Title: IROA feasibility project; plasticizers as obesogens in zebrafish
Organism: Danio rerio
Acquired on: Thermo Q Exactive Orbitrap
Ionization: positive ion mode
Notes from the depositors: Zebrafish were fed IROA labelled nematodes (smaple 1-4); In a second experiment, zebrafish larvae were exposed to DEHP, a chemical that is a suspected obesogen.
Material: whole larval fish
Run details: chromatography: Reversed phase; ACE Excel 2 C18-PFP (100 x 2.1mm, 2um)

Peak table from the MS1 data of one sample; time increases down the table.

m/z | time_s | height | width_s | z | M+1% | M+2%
273.047 | 41 | 1.4e5 | 2 | - | - | -
149.486 | 41 | 1.2e5 | 1 | - | - | -
332.884 | 41 | 1.1e5 | 2 | - | - | -
291.906 | 41 | 1.1e5 | 2 | - | - | -
112.006 | 41 | 1.1e5 | 4 | - | - | -
203.128 | 41 | 9.9e4 | 2 | - | - | -
84.064 | 41 | 9.7e4 | 6 | - | - | -
207.005 | 41 | 9.1e4 | 2 | - | - | -
234.907 | 41 | 9.1e4 | 2 | - | - | -
113.107 | 41 | 9.1e4 | 2 | - | - | -
200.947 | 41 | 8.9e4 | 3 | - | - | -
284.078 | 41 | 8.8e4 | 2 | - | - | -
140.482 | 41 | 8.3e4 | 1 | - | - | -
314.904 | 41 | 8.2e4 | 2 | - | - | -
241.974 | 41 | 8.0e4 | 3 | - | - | -
430.861 | 41 | 8.0e4 | 1 | - | - | -
267.041 | 41 | 7.9e4 | 1 | - | - | -
295.904 | 41 | 5.9e4 | 3 | - | - | -
339.950 | 41 | 5.8e4 | 1 | - | - | -
224.112 | 41 | 5.7e4 | 2 | - | - | -
270.928 | 41 | 5.6e4 | 2 | - | - | -
149.999 | 41 | 5.3e4 | 2 | - | - | -
118.050 | 41 | 5.1e4 | 2 | - | - | -
109.504 | 41 | 5.0e4 | 2 | - | - | -
457.899 | 41 | 4.8e4 | 1 | - | - | -
155.043 | 42 | 3.0e5 | 2 | - | - | -
216.063 | 42 | 2.2e5 | 2 | - | - | -
74.023 | 42 | 2.2e5 | 3 | - | - | -
140.011 | 42 | 1.7e5 | 2 | - | - | -
109.029 | 42 | 1.5e5 | 4 | - | - | -
120.077 | 42 | 1.3e5 | 1 | - | - | -
329.942 | 42 | 1.1e5 | 3 | - | - | -
176.962 | 42 | 1.1e5 | 2 | - | - | -
116.995 | 42 | 7.7e4 | 2 | - | - | -
169.986 | 42 | 6.8e4 | 2 | - | - | -
359.921 | 42 | 6.2e4 | 1 | - | - | -
278.062 | 42 | 5.8e4 | 1 | - | - | -
127.021 | 42 | 5.4e4 | 2 | - | - | -
143.049 | 42 | 5.0e4 | 2 | - | - | -
130.509 | 42 | 5.0e4 | 2 | - | - | -
407.918 | 42 | 5.0e4 | 2 | - | - | -
437.927 | 42 | 4.4e4 | 1 | - | - | -
350.894 | 42 | 4.4e4 | 1 | - | - | -
294.905 | 42 | 2.4e5 | 3 | - | - | -
251.035 | 42 | 1.9e5 | 1 | - | - | -
223.998 | 42 | 1.7e5 | 2 | - | - | -
259.058 | 42 | 1.4e5 | 2 | - | - | -
145.061 | 42 | 1.3e5 | 2 | - | - | -
243.026 | 42 | 1.3e5 | 2 | - | - | -
170.011 | 42 | 9.5e4 | 2 | - | - | -
171.112 | 42 | 8.9e4 | 2 | - | - | -
195.003 | 42 | 7.6e4 | 2 | - | - | -
158.021 | 42 | 7.0e4 | 2 | - | - | -
164.074 | 42 | 6.4e4 | 3 | - | - | -
392.882 | 42 | 5.5e4 | 2 | - | - | -
295.078 | 42 | 5.1e4 | 1 | - | - | -
116.011 | 42 | 2.9e5 | 2 | - | - | -
108.011 | 42 | 8.2e4 | 2 | - | - | -
229.906 | 42 | 7.3e4 | 2 | - | - | -
171.005 | 42 | 1.4e5 | 3 | - | - | -
185.053 | 42 | 4.5e4 | 2 | - | - | -
185.032 | 42 | 2.1e5 | 2 | - | - | -
215.069 | 42 | 2.0e5 | 1 | - | - | -
190.082 | 42 | 1.2e5 | 4 | - | - | -
380.976 | 42 | 9.8e4 | 2 | - | - | -
225.015 | 42 | 7.9e4 | 3 | - | - | -
151.047 | 42 | 7.6e4 | 2 | - | - | -
191.040 | 42 | 6.0e4 | 2 | - | - | -
115.075 | 42 | 5.4e4 | 3 | - | - | -
154.016 | 42 | 5.2e4 | 1 | - | - | -
131.081 | 42 | 5.0e4 | 5 | - | - | -
262.068 | 42 | 4.4e4 | 1 | - | - | -
142.048 | 43 | 2.1e5 | 2 | - | - | -
283.000 | 43 | 1.2e5 | 2 | - | - | -
206.055 | 43 | 1.1e5 | 2 | - | - | -
245.079 | 43 | 9.8e4 | 1 | - | - | -
152.031 | 43 | 8.7e4 | 4 | - | - | -
131.047 | 43 | 8.1e4 | 4 | - | - | -
129.066 | 43 | 7.5e4 | 3 | - | - | -
170.092 | 43 | 3.1e5 | 2 | - | - | -
231.028 | 43 | 1.6e5 | 2 | - | - | -
119.081 | 43 | 1.4e5 | 2 | - | - | -
233.026 | 43 | 7.5e4 | 3 | - | - | -
149.940 | 43 | 5.8e4 | 2 | - | - | -
263.053 | 43 | 4.7e4 | 1 | - | - | -
175.143 | 43 | 2.8e5 | 1 | - | - | -
172.957 | 43 | 1.9e5 | 2 | - | - | -
293.145 | 43 | 1.0e5 | 1 | - | - | -
206.124 | 43 | 7.3e4 | 1 | - | - | -
121.062 | 43 | 5.8e4 | 2 | - | - | -
208.982 | 43 | 5.3e4 | 2 | - | - | -
76.076 | 43 | 5.1e4 | 1 | - | - | -
269.018 | 43 | 1.6e5 | 2 | - | - | -
219.027 | 43 | 9.8e4 | 3 | - | - | -
182.103 | 43 | 9.6e4 | 2 | - | - | -
141.032 | 43 | 8.3e4 | 2 | - | - | -
174.953 | 43 | 8.2e4 | 2 | - | - | -
140.995 | 43 | 6.4e4 | 3 | - | - | -
91.052 | 43 | 5.8e4 | 2 | - | - | -
228.071 | 43 | 5.6e4 | 2 | - | - | -
